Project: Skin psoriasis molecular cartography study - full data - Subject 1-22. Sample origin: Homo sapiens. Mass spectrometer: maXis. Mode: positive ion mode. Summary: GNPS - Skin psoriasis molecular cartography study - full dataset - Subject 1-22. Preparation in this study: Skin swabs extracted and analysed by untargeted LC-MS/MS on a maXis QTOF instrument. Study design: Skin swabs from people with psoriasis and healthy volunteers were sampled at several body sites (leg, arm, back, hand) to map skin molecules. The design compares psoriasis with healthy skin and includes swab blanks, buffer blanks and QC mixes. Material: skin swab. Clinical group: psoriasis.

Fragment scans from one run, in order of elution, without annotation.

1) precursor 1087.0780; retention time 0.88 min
ions = [
    (166.0863,14),
    (167.0474,8),
    (168.0328,7),
    (426.9472,4),
    (543.9812,5),
    (545.9650,8),
    (549.8682,4),
    (565.9648,4),
    (577.9525,5),
    (652.8094,6),
    (677.9774,9),
    (789.9932,6),
    (922.0106,100),
    (922.9917,17),
    (924.0120,4),
    (926.7548,4),
    (943.9811,6),
    (1015.8912,7)
]

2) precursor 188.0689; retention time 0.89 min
ions = [
    (132.1050,12),
    (134.0147,9),
    (143.1196,7),
    (146.0573,8),
    (146.9617,7),
    (177.0184,11),
    (178.9902,9),
    (179.0199,9),
    (181.9559,12),
    (183.0169,13),
    (188.0728,100)
]

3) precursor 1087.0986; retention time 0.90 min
ions = [
    (166.0857,27),
    (167.0860,5),
    (168.0427,11),
    (261.9521,4),
    (321.9251,3),
    (360.9465,4),
    (431.9652,4),
    (545.9502,3),
    (565.9590,3),
    (677.9768,4),
    (758.7259,5),
    (922.0112,100),
    (922.1597,5),
    (922.4854,5),
    (923.0106,21),
    (924.0482,5),
    (943.9728,3),
    (944.0425,5)
]

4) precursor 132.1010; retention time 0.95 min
ions = [
    (98.9825,13),
    (104.8767,6),
    (132.1034,100)
]

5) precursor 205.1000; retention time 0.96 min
ions = [
    (88.0354,5),
    (118.0603,2),
    (132.0771,5),
    (133.1058,5),
    (142.0677,5),
    (159.0991,9),
    (170.0554,4),
    (188.0715,100),
    (189.0758,7),
    (189.1108,7),
    (194.9374,3),
    (205.0992,19)
]

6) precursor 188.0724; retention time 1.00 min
ions = [
    (89.9336,9),
    (102.9697,14),
    (113.9644,7),
    (118.0664,12),
    (124.0844,10),
    (127.0407,12),
    (132.1047,13),
    (143.0834,6),
    (143.1031,6),
    (145.0783,4),
    (146.0599,10),
    (152.0329,12),
    (155.1063,9),
    (159.9716,15),
    (163.9631,6),
    (165.0222,9),
    (167.9827,7),
    (188.0706,100)
]

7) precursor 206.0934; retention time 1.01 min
ions = [
    (98.9751,2),
    (132.0766,4),
    (141.9603,3),
    (146.0594,9),
    (159.0867,4),
    (160.0749,3),
    (181.9466,3),
    (184.9710,8),
    (188.0700,100),
    (188.1209,2),
    (189.0747,16),
    (189.1021,2),
    (206.0963,2)
]

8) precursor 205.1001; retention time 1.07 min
ions = [
    (118.0619,3),
    (134.9720,6),
    (146.0611,5),
    (149.0239,5),
    (160.1006,4),
    (163.9395,5),
    (170.0606,7),
    (171.0675,6),
    (181.0130,6),
    (186.9494,4),
    (187.0877,6),
    (188.0696,100),
    (189.0719,34),
    (205.0966,23)
]

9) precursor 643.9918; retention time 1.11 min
ions = [
    (276.8148,60),
    (305.0981,100),
    (602.8171,61),
    (635.4988,63)
]

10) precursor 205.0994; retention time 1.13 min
ions = [
    (144.0416,6),
    (147.0594,17),
    (159.0927,34),
    (163.9456,8),
    (170.0578,9),
    (176.0220,8),
    (187.0021,9),
    (188.0711,100),
    (189.0735,37),
    (205.0960,59)
]

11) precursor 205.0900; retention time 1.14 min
ions = [
    (102.0587,4),
    (118.0646,4),
    (142.0656,2),
    (146.0599,7),
    (147.0587,3),
    (159.0975,3),
    (160.0931,4),
    (168.9933,2),
    (171.1182,4),
    (186.9581,3),
    (187.0969,3),
    (188.0704,100),
    (189.0702,11)
]

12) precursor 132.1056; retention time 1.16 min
ions = [
    (86.0941,100),
    (98.0198,22)
]

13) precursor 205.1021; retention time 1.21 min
ions = [
    (102.0508,5),
    (135.1150,4),
    (144.0782,6),
    (146.0580,3),
    (146.1114,5),
    (147.0656,3),
    (171.0672,4),
    (187.0938,4),
    (188.0699,100),
    (189.0755,9)
]

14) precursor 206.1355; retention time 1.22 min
ions = [
    (145.0192,6),
    (146.0572,5),
    (149.0956,5),
    (159.0889,9),
    (165.1168,5),
    (171.8336,2),
    (188.0704,100),
    (188.1262,6),
    (189.0646,6),
    (189.9525,6)
]

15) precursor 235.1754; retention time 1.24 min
ions = [
    (86.0961,13),
    (87.0999,12),
    (194.0714,4),
    (212.9662,3),
    (217.1098,5),
    (217.9990,3),
    (230.9742,2),
    (235.1788,100)
]

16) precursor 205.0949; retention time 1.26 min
ions = [
    (144.0817,5),
    (146.0613,11),
    (159.0888,4),
    (186.9964,4),
    (188.0705,100),
    (189.0711,12),
    (190.0769,4),
    (205.0957,6)
]

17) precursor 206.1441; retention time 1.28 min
ions = [
    (96.0784,8),
    (134.0058,4),
    (144.0862,6),
    (146.0622,12),
    (159.0923,5),
    (159.9661,5),
    (161.0750,5),
    (165.1189,2),
    (187.9614,3),
    (188.0692,100),
    (188.1335,4),
    (189.0787,8),
    (189.1322,3),
    (196.0102,5)
]

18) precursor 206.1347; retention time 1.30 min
ions = [
    (144.0821,12),
    (146.0585,6),
    (146.9682,4),
    (147.0661,4),
    (158.1149,5),
    (159.0959,5),
    (170.0632,13),
    (186.9515,6),
    (188.0700,100),
    (189.0787,7)
]

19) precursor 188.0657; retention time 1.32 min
ions = [
    (113.0253,11),
    (118.0640,12),
    (144.0795,19),
    (145.9270,12),
    (146.0562,25),
    (146.9657,16),
    (162.0872,5),
    (181.9489,19),
    (188.0679,100)
]

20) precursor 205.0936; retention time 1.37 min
ions = [
    (102.0556,5),
    (130.0659,4),
    (144.0802,6),
    (146.0637,8),
    (147.0601,7),
    (151.1153,5),
    (159.0907,4),
    (169.1194,4),
    (170.0540,7),
    (180.9758,5),
    (186.9992,4),
    (187.9146,4),
    (188.0698,100),
    (189.0737,20),
    (190.0720,2),
    (205.0957,31)
]

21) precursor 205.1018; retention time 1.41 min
ions = [
    (125.0010,4),
    (144.0831,7),
    (146.0579,23),
    (147.0630,4),
    (158.0022,8),
    (159.0928,8),
    (159.1178,3),
    (160.1160,2),
    (160.9966,4),
    (168.0343,2),
    (187.0047,3),
    (188.0700,100),
    (189.0752,18)
]

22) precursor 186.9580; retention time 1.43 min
ions = [
    (144.0814,100),
    (146.0573,90),
    (163.1136,56),
    (163.9380,52),
    (166.0206,53),
    (170.0683,46),
    (180.9929,62),
    (181.9542,23)
]

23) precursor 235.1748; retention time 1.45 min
ions = [
    (86.0972,100),
    (195.1041,35),
    (207.0227,30),
    (213.0016,30),
    (231.9292,13)
]

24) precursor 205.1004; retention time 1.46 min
ions = [
    (144.0824,6),
    (146.0616,12),
    (159.0895,2),
    (160.0908,3),
    (187.0555,3),
    (188.0703,100),
    (189.0764,20)
]

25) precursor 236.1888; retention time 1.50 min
ions = [
    (86.0997,100),
    (201.0310,40),
    (221.0656,47),
    (231.1358,14)
]

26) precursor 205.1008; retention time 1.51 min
ions = [
    (115.0595,4),
    (118.0643,7),
    (142.0722,6),
    (146.0618,17),
    (159.0895,3),
    (170.0574,6),
    (182.9933,6),
    (186.9672,5),
    (188.0700,100),
    (189.0702,16),
    (190.0709,4)
]

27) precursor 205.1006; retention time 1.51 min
ions = [
    (127.0711,4),
    (146.0588,7),
    (158.0008,4),
    (165.0811,4),
    (167.0122,4),
    (181.9472,4),
    (188.0694,100),
    (189.0741,10),
    (205.0982,39)
]

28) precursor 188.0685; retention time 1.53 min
ions = [
    (118.0689,28),
    (119.9810,19),
    (141.9517,10),
    (142.1645,23),
    (144.0789,22),
    (146.0599,12),
    (164.1145,15),
    (169.0742,18),
    (170.0598,36),
    (177.9836,17),
    (188.0704,100)
]

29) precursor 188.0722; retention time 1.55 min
ions = [
    (144.0790,12),
    (145.0831,8),
    (146.0544,14),
    (162.9869,12),
    (163.9586,9),
    (170.1075,5),
    (181.9457,24),
    (188.0701,100)
]

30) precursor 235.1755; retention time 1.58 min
ions = [
    (86.0949,68),
    (166.0882,68),
    (210.9641,90),
    (212.9678,85),
    (217.0396,40),
    (228.9581,100)
]

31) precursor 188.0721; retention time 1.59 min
ions = [
    (106.0257,13),
    (114.9754,10),
    (115.0553,7),
    (125.9786,6),
    (141.0876,8),
    (144.0871,8),
    (146.0621,20),
    (153.1354,10),
    (165.9774,8),
    (170.0554,7),
    (170.1236,7),
    (181.9483,8),
    (188.0712,100)
]

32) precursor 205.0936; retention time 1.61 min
ions = [
    (118.0654,2),
    (130.0692,2),
    (144.0812,4),
    (146.0582,6),
    (170.0553,3),
    (188.0704,100),
    (189.0742,11),
    (189.1154,3),
    (205.0967,27)
]

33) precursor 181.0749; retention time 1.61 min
ions = [
    (97.9710,23),
    (155.9712,13),
    (159.9668,61),
    (177.9799,25),
    (181.0717,100)
]

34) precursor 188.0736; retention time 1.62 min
ions = [
    (84.9604,8),
    (117.9948,7),
    (144.0831,10),
    (144.9218,6),
    (146.0606,14),
    (159.9722,5),
    (160.0814,9),
    (169.0163,4),
    (171.0608,5),
    (181.0633,9),
    (188.0699,100)
]

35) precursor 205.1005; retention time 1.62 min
ions = [
    (132.0758,3),
    (144.0849,5),
    (146.0567,3),
    (147.0649,5),
    (159.0918,6),
    (170.0636,10),
    (170.0868,3),
    (188.0293,3),
    (188.0710,100),
    (189.0768,18)
]

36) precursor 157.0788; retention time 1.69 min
ions = [
    (125.5271,5),
    (157.0812,100)
]

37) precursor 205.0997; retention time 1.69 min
ions = [
    (144.0844,9),
    (145.0305,4),
    (146.0641,9),
    (159.0916,5),
    (163.9394,2),
    (170.0606,5),
    (188.0695,100),
    (189.0713,14),
    (205.0961,16)
]

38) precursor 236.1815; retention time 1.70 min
ions = [
    (86.0974,100),
    (87.0975,24),
    (175.0599,22),
    (219.1320,26),
    (221.1333,28),
    (230.0043,31),
    (236.1819,90)
]

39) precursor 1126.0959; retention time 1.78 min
ions = [
    (160.0944,6),
    (171.0687,4),
    (188.0702,41),
    (188.2040,3),
    (205.0960,100),
    (206.1026,8),
    (207.0994,3),
    (238.9469,3),
    (453.8690,3),
    (469.1581,3),
    (492.0110,4),
    (567.9567,5),
    (611.1336,3),
    (669.7598,3),
    (789.9943,6),
    (871.0176,3),
    (922.0260,28),
    (944.0142,3)
]

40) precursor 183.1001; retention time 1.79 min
ions = [
    (97.9707,10),
    (123.0800,3),
    (131.9725,15),
    (132.9759,5),
    (133.9704,4),
    (141.9509,7),
    (142.9512,5),
    (159.9676,39),
    (160.9742,4),
    (165.0860,3),
    (167.0735,4),
    (173.9812,5),
    (181.0989,4),
    (183.0992,100)
]

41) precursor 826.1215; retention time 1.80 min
ions = [
    (188.0690,21),
    (205.0919,10),
    (230.9197,10),
    (243.0457,11),
    (290.9240,8),
    (291.9329,8),
    (306.9115,11),
    (394.9492,10),
    (477.9966,13),
    (479.9934,12),
    (540.0188,37),
    (540.9948,9),
    (558.0159,29),
    (621.9703,12),
    (622.0226,100),
    (623.0244,7),
    (624.0405,7),
    (687.2296,8)
]

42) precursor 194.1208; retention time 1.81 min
ions = [
    (99.0817,12),
    (135.0446,19),
    (154.9725,22),
    (171.0429,19),
    (194.1189,100)
]

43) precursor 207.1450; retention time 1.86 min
ions = [
    (143.9987,25),
    (149.1284,14),
    (162.0073,19),
    (189.0720,29),
    (190.1263,14),
    (190.1752,6),
    (207.1480,100)
]

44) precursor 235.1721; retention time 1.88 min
ions = [
    (86.0968,100),
    (220.9999,86)
]

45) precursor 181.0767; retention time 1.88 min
ions = [
    (97.9673,16),
    (117.9448,11),
    (125.0973,14),
    (130.9751,16),
    (139.9584,10),
    (159.9661,17),
    (162.0764,12),
    (181.0796,100)
]

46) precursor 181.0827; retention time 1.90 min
ions = [
    (113.9599,74),
    (121.1014,40),
    (141.9649,100),
    (158.9738,47),
    (159.9753,32),
    (175.9876,90)
]

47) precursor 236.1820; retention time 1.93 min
ions = [
    (85.0662,35),
    (86.0951,100),
    (99.9882,32),
    (181.9216,10),
    (193.1007,24),
    (194.9452,24),
    (212.9656,53),
    (213.9931,23),
    (230.0000,64),
    (236.1820,89)
]

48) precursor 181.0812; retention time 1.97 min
ions = [
    (97.9714,94),
    (141.9514,100),
    (153.0536,46),
    (176.9789,68),
    (177.9829,80)
]

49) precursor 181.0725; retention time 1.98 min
ions = [
    (133.0298,11),
    (142.0755,3),
    (157.9747,7),
    (159.9642,8),
    (181.0706,100)
]

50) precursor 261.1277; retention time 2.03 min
ions = [
    (188.0705,37),
    (192.9993,18),
    (196.9622,3),
    (205.0993,7),
    (206.0928,14),
    (218.1354,15),
    (242.1562,15),
    (245.0902,13),
    (259.1578,8),
    (261.1298,100)
]

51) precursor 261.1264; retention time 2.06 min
ions = [
    (95.9326,4),
    (118.0816,11),
    (132.0529,4),
    (196.9299,8),
    (198.9608,7),
    (215.0061,11),
    (220.0931,5),
    (221.0089,9),
    (250.9958,6),
    (261.1299,100)
]

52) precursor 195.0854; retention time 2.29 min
ions = [
    (138.0658,6),
    (174.9694,6),
    (195.0873,100)
]

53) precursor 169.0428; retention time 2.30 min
ions = [
    (95.0852,40),
    (109.0565,29),
    (123.1193,100),
    (141.0573,84),
    (151.1125,50)
]

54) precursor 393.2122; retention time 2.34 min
ions = [
    (167.0341,6),
    (175.0399,16),
    (201.1309,9),
    (209.0723,13),
    (227.9357,3),
    (236.9380,8),
    (322.8617,8),
    (355.1336,4),
    (373.1307,10),
    (391.1696,10),
    (393.2081,100)
]

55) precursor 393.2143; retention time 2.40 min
ions = [
    (123.0445,93),
    (298.0383,61),
    (328.1158,88),
    (348.0615,61),
    (374.1959,100),
    (391.1666,72)
]

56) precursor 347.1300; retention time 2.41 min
ions = [
    (141.0938,15),
    (153.0502,22),
    (170.0541,24),
    (185.0801,100),
    (185.1104,6),
    (214.1272,19),
    (216.1067,22),
    (221.0830,25),
    (227.1624,15),
    (230.1228,20),
    (257.0941,17),
    (257.2469,14),
    (303.1536,11),
    (306.1132,22),
    (307.0091,15),
    (314.1455,17),
    (317.0905,12),
    (328.2044,49)
]

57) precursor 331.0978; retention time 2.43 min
ions = [
    (133.0975,55),
    (167.0668,55),
    (193.0501,100),
    (197.0728,47),
    (199.1409,32),
    (209.0490,55),
    (234.9853,68),
    (242.9227,77),
    (258.8607,62),
    (262.1314,97),
    (271.0946,67),
    (313.0920,65),
    (329.2248,48)
]

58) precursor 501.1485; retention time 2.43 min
ions = [
    (157.0260,66),
    (243.1379,66),
    (245.1034,97),
    (247.1164,79),
    (257.1690,43),
    (383.1137,100),
    (403.0925,44),
    (424.8384,15),
    (439.0505,45),
    (441.1894,46)
]

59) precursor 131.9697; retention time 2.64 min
ions = [
    (122.0128,77),
    (131.9718,100)
]

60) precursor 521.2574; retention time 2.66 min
ions = [
    (214.9870,9),
    (242.1039,12),
    (247.9438,11),
    (276.2701,2),
    (278.9970,16),
    (313.0717,9),
    (327.9307,8),
    (329.1492,14),
    (340.9347,8),
    (380.9499,7),
    (438.1739,5),
    (441.3077,3),
    (476.3507,18),
    (501.2730,7),
    (504.1892,6),
    (505.2593,11),
    (521.2502,100)
]

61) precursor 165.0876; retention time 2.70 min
ions = [
    (131.0667,14),
    (165.0898,100)
]

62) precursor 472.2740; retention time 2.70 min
ions = [
    (122.0540,9),
    (155.0717,11),
    (217.1035,10),
    (236.1870,12),
    (243.1209,12),
    (251.0395,11),
    (262.1018,9),
    (284.9750,10),
    (289.1657,11),
    (305.1594,8),
    (324.9697,9),
    (346.2146,14),
    (376.9480,10),
    (408.0776,7),
    (455.2535,100),
    (456.2507,11),
    (459.2920,10),
    (472.2746,35)
]

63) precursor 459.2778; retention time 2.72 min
ions = [
    (95.0487,24),
    (133.0518,36),
    (133.0824,63),
    (177.1115,100),
    (178.1120,20),
    (213.0422,26),
    (221.1365,40),
    (227.0547,26),
    (233.0844,22),
    (235.1810,23),
    (257.1587,19),
    (283.1823,76),
    (297.2004,23),
    (321.1172,27),
    (330.1064,21),
    (385.2420,25),
    (407.0657,21),
    (417.2494,24)
]

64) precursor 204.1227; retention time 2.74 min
ions = [
    (123.0886,3),
    (158.1166,100),
    (159.1123,6),
    (186.1131,49),
    (188.1335,5),
    (204.1196,55)
]

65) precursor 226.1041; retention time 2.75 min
ions = [
    (127.1056,6),
    (133.0965,12),
    (159.9679,15),
    (197.1014,13),
    (205.0130,19),
    (210.1630,10),
    (215.0237,9),
    (226.1021,100)
]

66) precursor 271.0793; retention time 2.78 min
ions = [
    (169.0869,7),
    (180.0350,11),
    (182.1155,4),
    (184.9721,10),
    (258.0856,7),
    (266.0300,5),
    (271.0818,100)
]

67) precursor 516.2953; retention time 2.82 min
ions = [
    (103.0391,18),
    (133.0848,11),
    (177.1073,11),
    (182.0900,13),
    (183.9989,13),
    (196.1276,15),
    (240.1452,13),
    (244.9402,9),
    (267.1149,10),
    (271.0800,24),
    (305.1601,9),
    (314.9373,19),
    (331.1653,11),
    (334.0532,12),
    (349.1805,13),
    (492.3482,10),
    (499.2739,100),
    (500.2784,33)
]

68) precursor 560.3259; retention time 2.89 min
ions = [
    (133.0833,12),
    (173.0791,9),
    (199.0922,9),
    (271.0785,11),
    (273.0748,15),
    (277.8792,10),
    (291.1608,11),
    (301.0743,11),
    (305.1607,11),
    (316.1766,9),
    (345.1173,11),
    (345.2349,14),
    (501.2245,9),
    (543.2994,83),
    (544.3066,24),
    (545.3369,10),
    (551.9792,9),
    (560.3298,100)
]

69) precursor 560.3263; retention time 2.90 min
ions = [
    (87.0418,5),
    (89.0622,10),
    (99.0444,6),
    (133.0836,5),
    (151.0878,5),
    (173.0090,4),
    (173.0860,5),
    (261.1276,6),
    (281.1456,5),
    (282.1450,5),
    (297.1738,5),
    (305.1597,8),
    (339.1955,4),
    (367.1900,5),
    (537.0076,5),
    (543.3047,74),
    (544.3083,27),
    (560.3255,100)
]

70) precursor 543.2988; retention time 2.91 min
ions = [
    (87.0439,16),
    (121.0785,14),
    (133.0902,16),
    (167.0600,15),
    (183.0608,14),
    (226.8206,14),
    (243.0363,15),
    (243.1208,18),
    (245.1288,14),
    (271.0814,13),
    (289.1299,13),
    (343.0932,19),
    (349.1959,13),
    (370.0876,19),
    (371.1033,14),
    (393.9033,15),
    (519.0020,16),
    (543.3060,100)
]

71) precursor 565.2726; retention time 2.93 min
ions = [
    (89.0590,63),
    (177.1183,53),
    (187.0416,41),
    (221.1426,32),
    (223.0406,64),
    (265.1721,60),
    (292.0382,41),
    (327.1974,31),
    (352.0194,31),
    (354.1598,39),
    (441.1620,35),
    (475.0871,33),
    (503.2842,52),
    (529.1400,31),
    (547.3416,78),
    (562.3393,55),
    (563.1302,100),
    (563.1719,41)
]

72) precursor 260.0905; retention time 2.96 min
ions = [
    (98.9623,11),
    (166.0947,7),
    (167.1055,14),
    (187.1072,12),
    (193.1610,10),
    (207.0958,11),
    (213.0155,10),
    (225.1048,21),
    (241.0480,14),
    (243.1252,12),
    (243.1957,8),
    (260.0868,100)
]

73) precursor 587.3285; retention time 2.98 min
ions = [
    (99.0375,24),
    (133.0862,24),
    (156.1061,23),
    (173.0814,21),
    (175.0907,23),
    (177.1137,17),
    (240.0919,19),
    (243.0876,17),
    (255.1255,20),
    (276.1094,15),
    (299.0192,16),
    (351.1682,14),
    (364.1406,16),
    (419.2262,17),
    (437.2389,20),
    (440.8466,16),
    (543.2918,16),
    (587.3356,100)
]

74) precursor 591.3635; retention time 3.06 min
ions = [
    (89.0579,18),
    (114.9728,15),
    (117.0955,15),
    (133.0834,72),
    (173.0762,11),
    (177.1145,19),
    (178.1159,18),
    (208.9921,11),
    (221.1399,24),
    (265.1560,11),
    (283.0664,17),
    (327.2246,12),
    (373.2339,12),
    (516.1288,13),
    (517.0133,11),
    (547.3313,20),
    (588.3182,17),
    (591.3654,100)
]
